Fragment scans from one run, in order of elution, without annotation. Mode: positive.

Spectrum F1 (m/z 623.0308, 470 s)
m/z (Th), Abund
623.0280, 1000
540.0029, 996
477.9885, 494
558.0150, 370
475.9944, 356
393.9654, 333
455.9900, 227
541.0140, 215
413.9765, 197
289.9406, 157
415.9743, 152
331.9489, 139
351.9623, 112
292.9191, 98
291.9409, 90
539.8992, 87
353.9592, 78
457.9773, 72
602.0154, 69
394.9686, 67
478.9932, 66
371.9425, 65

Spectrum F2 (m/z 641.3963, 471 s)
m/z (Th), Abund
301.1390, 1000
363.2475, 665
302.1446, 196
251.1228, 178
364.2496, 151
463.3524, 145
139.0010, 57
302.0865, 48
363.1895, 47
252.1316, 38
639.4615, 30
363.1089, 25
361.3280, 22
365.2644, 22

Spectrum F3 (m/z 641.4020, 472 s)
m/z (Th), Abund
301.1397, 1000
363.2462, 909
463.3511, 270
365.2611, 240
251.1217, 231
364.2474, 211
302.1453, 192
363.1833, 72
464.3336, 66
121.0284, 62
195.1019, 60
303.1357, 58
244.9796, 55
301.0145, 50
287.1936, 48
174.9400, 45
139.0017, 44
513.3979, 44
513.1807, 44
172.0647, 43

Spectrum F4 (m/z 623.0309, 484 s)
m/z (Th), Abund
623.0308, 1000
540.0043, 995
475.9930, 454
558.0118, 448
477.9893, 413
393.9655, 356
455.9880, 321
413.9763, 215
331.9587, 195
539.9171, 165
415.9739, 145
248.9855, 136
541.0211, 135
289.9325, 125
351.9649, 124
287.9471, 122
621.4182, 119
478.9884, 113
476.9938, 104
352.9282, 98
373.9572, 98
333.9470, 93

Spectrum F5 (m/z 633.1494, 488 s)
m/z (Th), Abund
633.1494, 1000
357.0623, 22
287.0089, 17
358.0639, 16
355.0632, 16
223.0688, 15
299.0633, 14
225.0490, 14
329.2463, 12
199.0247, 11
226.0380, 11
356.0669, 11
285.0115, 11
631.4154, 10
300.0740, 10
224.0649, 10
227.0390, 10
264.2661, 9
226.9492, 9
301.0538, 9
302.0554, 9
167.0466, 8

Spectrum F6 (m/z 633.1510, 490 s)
m/z (Th), Abund
633.1501, 1000
226.9557, 38
199.0187, 25
300.0549, 24
355.0696, 23
286.9995, 22
357.0562, 22
223.0591, 20
264.2707, 19
225.0565, 17
227.0382, 17
223.0840, 14
358.0479, 14
631.4026, 14
147.0537, 14
299.0620, 14
358.0753, 13
281.0516, 12
301.0402, 12
294.8676, 12
286.0109, 12
282.2854, 11

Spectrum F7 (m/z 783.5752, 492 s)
m/z (Th), Abund
184.0736, 1000
393.2946, 423
413.2643, 292
146.9803, 131
414.2679, 103
394.3009, 85
185.0779, 49
599.5078, 48
641.5740, 40
301.1364, 39
391.2836, 38
391.3196, 38
601.5168, 27
413.1706, 27
486.2599, 26
526.2512, 23
393.2000, 21
310.9203, 21
601.4904, 21
723.4896, 21

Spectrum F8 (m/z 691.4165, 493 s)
m/z (Th), Abund
184.0728, 1000
301.1373, 843
413.2657, 794
414.2698, 276
185.0776, 204
226.9527, 178
302.1386, 162
216.9180, 103
415.2686, 80
189.0094, 76
200.9517, 73
287.1125, 62
263.1905, 58
413.1453, 57
301.0635, 51
135.0057, 50
121.1031, 50
414.1921, 50
149.0876, 46
125.0054, 45
184.8935, 42
310.9446, 41

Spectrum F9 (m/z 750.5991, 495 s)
m/z (Th), Abund
413.2650, 1000
414.2683, 265
184.0732, 163
301.1384, 107
415.2707, 34
189.0218, 27
302.1372, 22

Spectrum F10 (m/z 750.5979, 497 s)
m/z (Th), Abund
413.2640, 1000
184.0713, 265
414.2708, 195
301.1399, 99
415.2696, 76
185.0784, 40
413.1612, 28
570.5464, 27

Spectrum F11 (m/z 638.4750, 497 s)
m/z (Th), Abund
301.1373, 1000
264.2702, 174
302.1441, 137
252.2689, 49
284.2806, 47
283.2544, 40
226.9496, 40
301.0572, 35
200.9593, 33
153.0535, 30
282.2713, 28
251.2483, 26
311.3046, 26
247.1284, 24
139.0278, 24

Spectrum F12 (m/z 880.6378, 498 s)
m/z (Th), Abund
538.5215, 1000
556.5228, 404
539.5186, 355
557.5290, 277
284.2890, 262
272.2549, 217
266.2813, 154
556.4794, 153
811.5993, 143
146.9825, 129
751.5304, 127
810.5996, 123
810.5464, 90
336.9302, 81
184.0637, 76
811.5108, 71
306.9820, 69
752.5406, 68
200.9260, 67
627.5220, 66
272.2305, 63
540.5292, 61

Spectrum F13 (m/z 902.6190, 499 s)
m/z (Th), Abund
902.6237, 1000
740.5674, 103
184.0717, 77
200.9525, 77
158.9674, 74
741.5718, 67
286.9707, 66
146.9835, 64
652.5621, 63
556.8507, 59
769.5792, 58
361.2600, 55
560.2609, 55
843.5862, 55
900.4894, 55
297.2201, 54
649.4977, 54
336.9290, 51
227.9351, 51
447.3410, 51
244.9683, 50
226.9473, 49

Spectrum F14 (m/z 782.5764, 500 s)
m/z (Th), Abund
184.0736, 1000
146.9822, 246
599.4938, 110
723.4922, 87
577.5131, 52
724.4993, 50
600.5126, 49
641.5740, 47
601.5086, 37
600.4595, 35
579.5389, 34
642.5914, 34
413.2629, 32
486.2645, 31
164.0109, 25
148.0023, 24
393.2646, 22
207.9935, 21
725.4973, 21

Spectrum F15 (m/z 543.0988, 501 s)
m/z (Th), Abund
543.0997, 1000
200.9535, 406
256.2631, 351
135.0002, 134
256.2291, 115
311.2921, 105
540.5172, 100
336.9080, 91
311.2628, 82
477.3641, 74
270.9598, 71
283.2567, 68
226.9556, 63
228.0547, 61
284.2826, 59
285.2880, 58
184.8943, 56
252.8772, 54
248.1571, 52
107.0489, 51
226.9271, 50
347.2957, 50

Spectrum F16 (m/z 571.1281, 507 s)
m/z (Th), Abund
571.1290, 1000
543.0997, 174
544.0996, 120
568.5692, 66
545.0967, 62
284.2913, 45
569.5687, 38
312.3129, 36
158.9667, 33
311.2953, 33
232.9082, 31
546.0953, 30
314.3475, 25
284.2305, 24
441.2903, 22
569.4433, 21
237.1983, 19
568.4394, 18
134.9958, 17
533.3679, 17
299.0614, 17
138.0946, 17

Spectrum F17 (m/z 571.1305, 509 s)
m/z (Th), Abund
571.1328, 1000
543.1024, 198
544.1025, 116
568.5655, 84
545.0882, 67
311.2971, 64
283.2654, 56
284.2967, 48
312.3189, 41
184.8875, 38
149.1317, 36
569.5414, 33
285.2800, 31
311.2653, 30
568.4962, 29
546.0975, 28
545.0168, 25
252.8742, 25
158.9529, 22
226.9467, 21
234.1220, 21
265.2776, 21

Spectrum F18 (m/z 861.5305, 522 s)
m/z (Th), Abund
666.4850, 1000
725.5549, 739
542.4835, 560
667.4804, 416
726.5448, 281
543.4950, 230
146.9833, 136
207.9931, 126
858.1932, 101
668.4839, 96
184.0750, 93
726.4518, 81
727.5686, 74
544.5012, 70
677.5479, 69
420.8739, 59
226.9577, 56
226.9401, 56
404.9044, 55
158.9608, 55
521.5170, 54
677.4653, 52

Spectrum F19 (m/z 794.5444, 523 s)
m/z (Th), Abund
666.4798, 1000
184.0720, 883
542.4914, 833
725.5555, 746
667.4890, 450
543.4926, 296
146.9797, 269
726.5443, 260
727.5610, 118
185.0759, 111
666.3796, 104
668.4843, 103
605.5292, 68
606.5424, 65
520.5107, 56
226.9509, 50
216.9198, 47
667.3171, 44
542.3354, 43
146.9508, 37
186.0612, 34
607.5593, 34

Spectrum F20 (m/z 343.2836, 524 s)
m/z (Th), Abund
184.0710, 1000
264.2686, 349
265.2729, 179
341.3545, 122
341.2599, 85
124.9997, 84
256.2602, 71
301.1435, 69
185.0708, 60
340.3515, 54
302.1430, 45

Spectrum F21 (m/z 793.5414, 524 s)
m/z (Th), Abund
542.4887, 1000
666.4850, 893
184.0733, 841
725.5566, 790
667.4882, 409
726.5541, 356
543.4907, 339
146.9793, 227
605.5577, 114
606.5507, 112
185.0750, 98
666.3525, 80
727.5709, 77
726.4744, 69
605.5082, 66
668.4968, 58
544.4986, 46
520.5128, 46
736.5294, 44
164.9934, 42
216.9223, 37
544.4579, 36

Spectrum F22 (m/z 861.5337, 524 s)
m/z (Th), Abund
666.4760, 1000
725.5551, 980
542.4879, 713
726.5583, 515
667.4827, 432
543.4886, 264
668.4808, 142
146.9804, 142
184.0759, 132
542.3969, 130
667.4317, 118
727.5662, 102
352.8925, 71
666.3329, 69
544.5031, 67
310.9302, 66
520.5029, 53
667.3649, 53
677.5224, 52
207.9958, 46
544.4627, 46
226.9480, 44

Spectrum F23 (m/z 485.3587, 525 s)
m/z (Th), Abund
485.3546, 1000
158.9604, 89
228.2347, 65
483.3871, 54
188.1512, 48
289.1819, 48

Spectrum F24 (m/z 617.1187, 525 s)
m/z (Th), Abund
617.1183, 1000
225.0524, 47
614.4421, 42
560.2766, 29
615.4182, 28
356.0524, 25
224.0720, 25
227.0322, 24
223.0619, 23
300.0692, 22
301.0596, 22
299.0604, 21
615.5114, 20
615.3533, 18
358.0612, 18
285.0177, 17
357.0768, 16
302.0494, 16
615.4676, 16
446.2531, 13
226.0550, 13
614.3317, 12

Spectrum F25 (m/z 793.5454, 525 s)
m/z (Th), Abund
666.4842, 1000
542.4897, 835
184.0740, 662
725.5569, 546
667.4862, 415
543.4897, 378
726.5600, 334
146.9828, 241
185.0775, 136
544.5000, 93
606.5354, 92
726.4882, 90
605.5573, 66
727.5657, 63
668.4894, 57
668.4571, 47
186.0822, 34
727.5051, 32
735.5320, 30
726.4018, 27
502.4967, 26
200.9456, 26

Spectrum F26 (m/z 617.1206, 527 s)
m/z (Th), Abund
617.1138, 1000
615.4124, 114
615.3647, 99
615.4661, 94
227.0338, 79
614.4188, 76
357.0752, 74
216.9276, 72
225.0373, 68
390.1932, 51
540.0074, 48
615.5150, 47
223.0751, 45
331.2109, 45

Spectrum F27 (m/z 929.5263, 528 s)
m/z (Th), Abund
725.5607, 1000
666.4886, 812
726.5547, 481
542.4902, 350
667.4926, 179
543.5031, 108
485.3624, 94
727.5646, 91
469.3245, 70
184.0794, 63
667.3946, 54
469.3650, 52
165.0005, 50
226.9545, 48
146.9832, 46
727.5105, 43
472.9036, 42
270.9785, 42
486.2886, 37
380.9372, 36
668.4430, 35
644.4579, 33

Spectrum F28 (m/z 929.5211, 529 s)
m/z (Th), Abund
725.5596, 1000
666.4752, 560
726.5544, 434
542.4926, 430
485.3570, 410
667.4908, 213
469.3675, 143
543.5015, 111
486.3478, 108
727.5638, 74
146.9845, 72
469.3261, 69
666.3878, 68
725.4199, 60
667.4086, 58
200.9508, 58
666.3464, 55
793.5612, 49
226.9388, 43
668.4722, 42
544.5042, 41
470.3370, 40

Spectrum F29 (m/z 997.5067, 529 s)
m/z (Th), Abund
725.5586, 1000
726.5587, 429
666.4789, 340
667.4905, 178
542.4897, 172
726.4729, 152
543.5037, 127
727.5615, 123
667.4431, 81
226.9530, 65
668.4958, 64
336.9164, 60
725.3659, 56
728.5452, 46
404.9188, 45
420.9063, 41
725.4301, 41
542.4128, 37
555.2986, 34
422.9391, 34
668.4660, 33
164.9774, 31

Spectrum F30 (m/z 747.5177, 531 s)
m/z (Th), Abund
301.1400, 1000
184.0728, 834
302.1423, 249
469.3402, 223
226.9552, 136
542.4974, 83
200.9474, 82
470.3201, 65
245.0788, 65
303.1462, 63
293.1693, 59
185.0757, 59
286.9742, 55
666.4759, 52
134.9985, 47
201.9446, 45
146.9727, 45
342.1585, 43
283.2032, 42
186.0770, 42
375.2680, 42
605.5299, 41

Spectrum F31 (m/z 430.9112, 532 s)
m/z (Th), Abund
158.9630, 1000
226.9482, 651
165.0867, 456
429.3828, 171
149.0995, 158
429.3152, 158
191.1023, 143
205.1231, 132
177.0923, 130
189.1314, 92
175.1163, 86
173.1366, 85
163.1136, 83
219.1190, 70
139.0420, 68
275.2032, 68
99.8600, 58
166.0948, 58
123.1145, 55
191.1524, 55
187.1124, 52
289.2279, 52

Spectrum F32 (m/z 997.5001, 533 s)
m/z (Th), Abund
725.5578, 1000
666.4783, 757
726.5663, 585
667.4799, 263
542.4937, 197
727.5742, 124
995.6062, 124
727.5232, 120
726.4768, 86
543.4886, 73
553.3840, 72
226.9507, 70
216.9315, 69
667.4114, 67
668.4803, 63
200.9501, 62
543.4468, 62
726.4340, 61
542.4273, 60
542.3739, 56
469.3277, 54
388.8518, 53

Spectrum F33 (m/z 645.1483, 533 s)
m/z (Th), Abund
645.1503, 1000
617.1197, 122
618.1088, 92
643.5065, 84
643.4239, 34
158.9617, 31
216.9223, 30
619.1190, 28
244.9910, 26
351.1745, 26
620.0941, 26
218.9175, 24
286.9864, 24
515.5011, 24
643.2028, 23
357.0522, 22
642.5708, 22
378.2244, 21
224.0715, 20
289.1780, 20
301.1830, 20

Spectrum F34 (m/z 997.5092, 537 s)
m/z (Th), Abund
725.5555, 1000
666.4829, 905
726.5606, 731
667.4846, 312
542.4884, 304
226.9502, 258
726.4658, 122
666.4084, 117
146.9810, 113
543.5037, 78
725.3987, 75
727.5667, 68
542.4149, 63
326.9068, 62
533.2637, 62
677.4990, 60
668.4927, 58
719.3954, 58
541.7609, 55
750.5361, 55
354.9126, 53
726.4138, 50

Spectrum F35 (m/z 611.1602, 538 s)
m/z (Th), Abund
611.1612, 1000
200.9515, 121
135.0026, 53
609.4542, 16
608.4711, 15
158.9685, 15
609.5172, 15
270.9734, 15
200.9077, 14
301.0562, 13
264.2647, 12
336.9323, 12
311.2946, 11
225.0457, 10
193.0489, 9
183.0242, 9
505.4150, 9
299.0411, 9
609.1586, 9
375.2510, 9
544.2430, 8
411.3176, 8

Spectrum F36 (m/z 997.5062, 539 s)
m/z (Th), Abund
725.5513, 1000
726.5567, 468
666.4747, 449
542.4832, 235
667.4880, 215
668.4875, 142
727.5573, 130
542.4319, 114
543.4936, 114
216.9314, 91
226.9509, 91
146.9781, 82
200.9501, 68
226.9259, 62
732.4512, 62
668.4501, 58
362.9180, 54
666.3872, 51
556.8717, 50
725.3951, 50
545.4346, 49
726.4426, 46

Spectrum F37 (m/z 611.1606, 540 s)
m/z (Th), Abund
611.1618, 1000
608.4909, 362
200.9528, 315
609.5088, 222
135.0036, 197
283.2545, 77
226.9552, 62
355.0685, 61
609.0937, 49
299.0662, 44
300.0698, 42
264.2642, 42
149.0977, 39
216.8875, 38
174.9503, 32
336.9140, 32
609.3279, 32
270.9756, 30
123.0826, 27
270.9419, 27

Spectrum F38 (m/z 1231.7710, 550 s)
m/z (Th), Abund
1157.6965, 1000
1231.7762, 689
1158.6909, 644
1159.7004, 466
1118.6302, 302
725.5613, 249
1199.7709, 248
725.5347, 242
1119.6171, 234
1175.7202, 218
1198.7615, 217
1176.7128, 182
1158.5880, 156
1117.6421, 154
1156.7000, 143
1160.6702, 123
1174.6809, 120
726.5401, 117
1157.5450, 115
1175.6248, 104
1214.7635, 99
1157.4712, 97

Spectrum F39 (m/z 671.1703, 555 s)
m/z (Th), Abund
671.1696, 1000
225.0533, 51
669.3584, 49
200.9597, 45
669.2043, 39
573.4410, 39
669.5327, 31
270.9764, 31
184.8968, 28
359.0312, 27
669.4926, 25
356.0748, 25
669.5740, 25
135.0054, 24
132.0981, 24
559.4429, 23
153.0357, 23
225.0245, 23
457.4109, 22
305.0198, 22

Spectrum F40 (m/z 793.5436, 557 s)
m/z (Th), Abund
666.4831, 1000
542.4905, 717
725.5700, 548
725.5428, 540
146.9797, 306
667.4789, 304
543.4859, 265
726.5524, 253
226.9510, 232
184.0643, 202
666.4019, 183
252.8718, 114
544.4940, 107
270.9795, 106
667.3934, 103
158.9596, 95
668.4713, 90
790.5363, 83
349.0710, 77
200.9512, 75
421.2777, 71
185.0748, 70

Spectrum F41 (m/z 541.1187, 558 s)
m/z (Th), Abund
541.1187, 1000
301.0562, 12
200.9519, 11
135.0018, 10
299.0604, 7
300.0533, 6
167.0578, 5
256.2622, 5

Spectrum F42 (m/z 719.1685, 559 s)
m/z (Th), Abund
719.1680, 1000
717.5253, 167
717.5673, 127
244.9773, 121
226.9487, 88
135.0008, 87
378.8666, 86
716.5782, 79
589.4341, 76
715.5655, 74
661.5161, 70
645.5183, 68
221.1153, 67
251.1654, 66
312.0535, 65
431.3538, 65
497.2818, 65
691.1308, 63
310.9328, 62
402.2294, 60
716.5430, 58
360.0302, 57

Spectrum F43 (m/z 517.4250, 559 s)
m/z (Th), Abund
299.0600, 1000
167.0560, 398
344.9732, 271
239.0948, 167
225.0410, 151
300.0634, 147
359.0247, 108
301.0544, 78
515.3815, 70
515.4486, 52
283.0175, 52
149.0401, 49
285.0201, 48
281.0453, 48
360.0321, 45
107.9658, 43
134.9984, 43
345.9565, 40
398.9908, 35
244.9799, 34
453.2421, 33
167.0020, 32

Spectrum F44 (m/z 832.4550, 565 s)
m/z (Th), Abund
226.9510, 1000
158.9633, 328
560.5011, 246
184.0703, 114
294.9350, 85
560.4556, 61
561.4935, 47
200.9522, 46
216.9133, 37
228.9545, 31
227.9476, 29
218.9228, 28
650.4894, 28
505.3918, 26
747.4599, 26
649.5155, 26
200.9204, 25
830.5864, 24
293.1789, 24
503.3604, 22
135.0013, 22
184.8955, 21

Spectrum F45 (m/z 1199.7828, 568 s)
m/z (Th), Abund
1199.7759, 1000
1197.7772, 77
725.5564, 56
726.5519, 30
667.4856, 26
793.5181, 21
1197.6385, 19
200.9553, 19
363.9163, 18
362.9336, 18
219.1715, 17
1197.2308, 17
312.8819, 15
619.2761, 14
430.9172, 13
921.5325, 13
744.8151, 13

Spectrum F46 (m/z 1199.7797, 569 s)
m/z (Th), Abund
1199.7804, 1000
725.5656, 91
726.5485, 55
1197.7323, 47
226.9419, 36
430.9098, 34
726.5049, 24
560.4887, 21
793.4951, 18
732.4155, 14
605.3590, 14
420.9525, 14
559.8101, 14
565.0950, 14

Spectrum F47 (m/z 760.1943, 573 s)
m/z (Th), Abund
355.0657, 1000
299.0601, 797
184.0729, 757
226.9507, 594
223.0633, 533
356.0697, 373
757.2516, 371
225.0382, 341
535.1578, 296
758.2272, 248
216.9254, 241
371.1030, 229
285.0049, 199
357.0703, 199
300.0669, 191
374.0728, 183
358.9903, 165
429.0927, 157
373.0820, 150
301.0562, 150
359.0266, 144
226.0401, 129

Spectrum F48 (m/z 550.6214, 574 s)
m/z (Th), Abund
550.6204, 1000
135.0001, 97
548.4463, 75
298.3506, 74
547.4637, 66
299.3417, 61
216.9250, 60
218.9188, 57
322.9790, 54
158.9570, 50
298.2941, 48
357.1485, 44
270.9900, 43
548.5226, 43

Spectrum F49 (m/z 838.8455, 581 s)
m/z (Th), Abund
226.9518, 1000
362.9333, 170
430.9120, 155
158.9669, 150
200.9500, 103
294.9277, 94
652.5970, 72
135.0031, 66
227.9578, 53
336.9237, 51
498.8909, 51
216.9106, 49
175.0362, 46
835.7838, 46
562.5165, 45
515.4215, 44
837.1981, 44
836.1333, 43
146.9631, 43
835.5140, 42
560.5113, 42
106.9695, 41

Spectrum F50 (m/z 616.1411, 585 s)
m/z (Th), Abund
616.1382, 1000
357.0652, 285
358.0655, 185
241.0930, 135
301.0579, 128
239.0930, 123
356.0702, 116
287.0077, 106
300.0605, 101
240.0963, 95
167.0565, 79
359.0598, 77
299.0594, 76
169.0559, 75
355.0684, 70
285.0053, 68
421.9928, 68
302.0559, 63
286.0098, 56
420.9941, 55
288.0039, 55
168.0571, 52

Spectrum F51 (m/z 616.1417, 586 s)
m/z (Th), Abund
616.1409, 1000
357.0654, 152
358.0670, 98
239.0949, 82
301.0579, 70
287.0069, 68
241.0921, 67
356.0666, 63
240.0949, 55
167.0539, 52
299.0590, 51
286.0070, 49
359.0610, 49
169.0549, 48
285.0089, 44
302.0578, 43
300.0583, 42
355.0724, 42
420.9962, 40
168.0565, 34
422.9844, 29
421.9903, 29

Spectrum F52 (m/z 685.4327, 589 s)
m/z (Th), Abund
685.4331, 1000

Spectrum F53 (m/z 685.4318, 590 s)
m/z (Th), Abund
685.4336, 1000

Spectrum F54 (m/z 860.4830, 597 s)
m/z (Th), Abund
226.9512, 1000
158.9660, 562
666.4833, 175
588.5332, 169
725.5634, 160
542.4781, 147
667.4816, 106
589.5241, 82
198.1274, 75
226.9026, 69
543.4840, 66
135.0055, 64
270.9855, 63
726.5527, 61
200.9503, 50
294.9372, 49
216.9163, 48
352.8977, 47
270.9565, 44
857.6718, 43
562.5208, 42
199.1167, 40

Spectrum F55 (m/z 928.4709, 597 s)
m/z (Th), Abund
226.9498, 1000
158.9638, 312
725.5522, 278
588.5283, 206
270.9794, 199
666.4598, 115
726.5641, 112
542.4889, 97
267.1571, 96
589.5497, 92
227.9475, 91
200.9581, 82
216.9205, 82
667.4898, 79
352.8905, 68
362.9182, 66
270.9190, 63
448.9409, 61
135.0046, 60
336.9280, 59
294.9417, 58
158.9182, 56

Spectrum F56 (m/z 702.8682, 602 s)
m/z (Th), Abund
184.0744, 1000
226.9520, 551
158.9654, 139
185.0771, 40
362.9202, 36
124.9999, 29
294.9348, 29
200.9550, 28
135.0051, 26

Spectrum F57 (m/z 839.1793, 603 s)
m/z (Th), Abund
839.1788, 1000
226.9519, 473
362.9243, 155
430.9144, 84
135.0009, 53
158.9629, 53
294.9366, 47
200.9557, 37
357.0652, 33
355.0766, 31
301.0591, 29
216.9209, 28
226.8922, 23
270.9749, 23
303.0208, 22
356.0733, 21
361.0331, 18
299.0616, 18
228.9551, 17
223.0446, 17
363.9810, 16
566.9200, 16

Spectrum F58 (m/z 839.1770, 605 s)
m/z (Th), Abund
839.1783, 1000
226.9534, 841
430.9098, 216
362.9239, 171
158.9612, 91
294.9428, 77
299.0664, 57
355.0718, 54
356.0794, 52
184.0739, 46
216.9173, 45
225.0309, 40
363.9309, 40
837.5698, 36
666.4696, 33
498.8965, 32
358.0655, 31
297.0830, 31
301.0561, 29
223.0520, 29
227.9294, 29
227.9511, 28

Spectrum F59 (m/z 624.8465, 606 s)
m/z (Th), Abund
622.0315, 1000
226.9508, 588
623.0343, 357
540.0078, 294
158.9611, 200
216.9244, 169
226.9209, 120
200.9591, 109
218.9128, 93
558.0128, 76
135.0021, 60
475.9934, 59
227.9553, 56
99.0518, 54
477.9801, 52
351.9561, 51
541.0112, 49
301.1442, 46
349.0458, 45
340.3438, 44
393.9789, 41
413.9734, 40

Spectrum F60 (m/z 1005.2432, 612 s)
m/z (Th), Abund
1003.2464, 1000
1005.2490, 910
226.9478, 276
158.9610, 125
430.9098, 51
226.9123, 50
362.9228, 44
1002.9478, 41
294.9251, 37
200.9472, 37
1003.0158, 35
357.0690, 29
270.9730, 25
667.5282, 25
359.0125, 22
301.0530, 21

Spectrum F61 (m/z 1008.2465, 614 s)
m/z (Th), Abund
226.9507, 1000
1005.2361, 649
1006.2433, 469
1004.2532, 455
158.9663, 323
362.9261, 270
430.9111, 163
1005.1185, 131
1008.2320, 121
270.9727, 116
420.8852, 97
294.9332, 95
1006.1078, 90
1003.2543, 88
227.9558, 71
666.4744, 66
464.8800, 64
462.8776, 63
1006.0438, 58
336.9338, 49
667.5347, 48
362.8591, 47

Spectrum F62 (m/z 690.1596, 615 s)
m/z (Th), Abund
690.1616, 1000
361.0258, 148
216.9234, 107
239.0946, 105
357.0648, 96
362.0231, 91
360.0287, 87
241.0947, 82
226.9506, 74
432.0836, 74
359.0281, 70
431.0923, 67
225.0387, 63
358.0686, 53
356.0711, 51
301.0548, 51
300.0550, 50
430.0809, 48
240.0941, 46
167.0586, 43
299.0622, 42
227.0352, 41

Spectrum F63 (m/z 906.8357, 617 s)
m/z (Th), Abund
226.9516, 1000
430.9081, 343
362.9221, 256
226.9148, 143
158.9629, 102
270.9666, 100
294.9189, 87
431.9170, 87
498.9066, 84
227.9590, 60
200.9499, 55
270.9052, 52
363.9290, 47
905.1954, 45
146.9807, 43
725.5706, 43
227.9402, 40
506.9008, 39
216.9105, 38
835.6065, 37
503.0208, 36
175.0179, 35

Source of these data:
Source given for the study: animalia
MS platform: maXis
Preparation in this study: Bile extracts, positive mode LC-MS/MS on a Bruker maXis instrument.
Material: bile
Method: positive mode LC-MS/MS, maXis
Study: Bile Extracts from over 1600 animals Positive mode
